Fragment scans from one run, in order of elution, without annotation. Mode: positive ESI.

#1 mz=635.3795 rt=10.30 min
MZ: 348.152, 403.211, 463.228, 486.234, 515.233, 521.251, 531.240, 549.252, 550.253, 551.265, 559.233, 560.275, 565.242, 575.355, 605.283, 632.411, 633.413, 635.377
Relative: 11, 13, 22, 12, 14, 11, 21, 21, 23, 11, 29, 16, 26, 11, 13, 21, 16, 100

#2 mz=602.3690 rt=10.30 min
MZ: 224.147, 274.145, 275.146, 348.190, 431.179, 431.242, 446.225, 447.214, 460.222, 461.239, 505.221, 507.270, 517.250, 519.242, 533.255, 534.256, 535.269, 602.366
Relative: 5, 6, 6, 5, 6, 6, 8, 9, 15, 12, 5, 8, 5, 5, 100, 5, 52, 29

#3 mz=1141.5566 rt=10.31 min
MZ: 311.264, 533.252, 535.270, 536.269, 537.274, 538.280, 607.289, 608.294, 609.168, 609.285, 609.399, 610.301, 617.409, 659.280, 659.427, 660.281
Relative: 3, 9, 100, 35, 7, 2, 58, 26, 3, 10, 4, 2, 3, 2, 2, 2

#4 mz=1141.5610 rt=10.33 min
MZ: 99.048, 166.071, 533.255, 534.251, 535.269, 536.273, 537.274, 538.279, 539.248, 583.400, 606.138, 607.290, 608.293, 609.301, 613.298, 627.255, 659.275, 660.291
Relative: 5, 5, 17, 5, 100, 55, 9, 5, 6, 8, 5, 54, 36, 8, 5, 10, 12, 5

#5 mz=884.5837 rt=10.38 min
MZ: 119.085, 203.153, 229.174, 242.185, 495.358, 509.271, 531.239, 548.248, 549.250, 550.256, 559.229, 591.263, 608.262, 609.268, 610.276, 881.558, 882.546, 884.578
Relative: 17, 55, 13, 16, 13, 15, 13, 14, 40, 13, 14, 33, 39, 83, 33, 13, 23, 100

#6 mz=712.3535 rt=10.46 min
MZ: 126.099, 473.233, 474.232, 487.253, 503.233, 535.262, 601.317, 618.323, 634.312, 635.321, 662.301, 694.340, 695.338, 696.339, 709.323, 709.461, 710.467, 712.348
Relative: 10, 20, 11, 15, 11, 14, 10, 37, 48, 16, 11, 100, 35, 19, 10, 53, 46, 22

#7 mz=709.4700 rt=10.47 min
MZ: 237.108, 265.104, 329.199, 381.301, 391.250, 473.227, 618.316, 619.320, 634.310, 635.326, 649.396, 663.318, 671.890, 694.336, 695.342, 705.517, 707.382, 709.467
Relative: 10, 11, 9, 15, 11, 15, 26, 22, 59, 21, 9, 9, 9, 84, 28, 11, 9, 100

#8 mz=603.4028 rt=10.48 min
MZ: 104.064, 200.064, 239.149, 376.226, 424.295, 434.247, 445.211, 447.216, 460.218, 461.234, 474.243, 506.241, 533.252, 534.257, 535.271, 536.275, 543.382, 561.292
Relative: 5, 5, 5, 8, 5, 6, 7, 5, 8, 10, 5, 5, 100, 17, 36, 6, 5, 6

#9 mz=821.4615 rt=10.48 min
MZ: 184.074, 185.073, 344.256, 358.276, 366.239, 380.256, 400.227, 401.230, 412.229, 414.243, 430.238, 432.164, 464.191, 464.231, 478.204, 818.518, 819.488, 821.458
Relative: 57, 12, 16, 18, 12, 25, 46, 15, 16, 40, 33, 13, 17, 15, 18, 12, 44, 100

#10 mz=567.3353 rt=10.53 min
MZ: 420.227, 421.239, 422.243, 434.246, 435.255, 436.259, 492.205, 503.249, 504.246, 507.276, 521.255, 522.296, 523.295, 535.305, 536.306, 539.299, 565.242, 567.332
Relative: 13, 24, 8, 15, 22, 12, 8, 11, 13, 16, 17, 24, 16, 34, 19, 9, 45, 100

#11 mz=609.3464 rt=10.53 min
MZ: 144.086, 154.081, 216.139, 230.162, 308.146, 421.240, 422.236, 434.245, 436.250, 522.301, 533.254, 534.258, 535.290, 553.276, 581.309, 582.314, 607.290, 609.341
Relative: 6, 5, 6, 5, 9, 12, 8, 6, 7, 11, 18, 7, 11, 7, 14, 8, 40, 100

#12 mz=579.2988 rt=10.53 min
MZ: 74.940, 125.063, 134.099, 206.124, 262.066, 449.222, 450.240, 463.212, 478.224, 521.261, 521.395, 524.285, 533.298, 551.299, 553.459, 561.278, 577.419, 579.295
Relative: 10, 8, 8, 11, 8, 9, 12, 8, 12, 11, 9, 10, 9, 9, 8, 13, 8, 100

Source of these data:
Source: Cyanobacteria
Mass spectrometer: maXis
Preparation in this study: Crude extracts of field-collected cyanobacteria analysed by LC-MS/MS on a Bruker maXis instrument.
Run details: method: maXis LC-MS/MS; material: field-collected marine cyanobacteria crude extract
Title: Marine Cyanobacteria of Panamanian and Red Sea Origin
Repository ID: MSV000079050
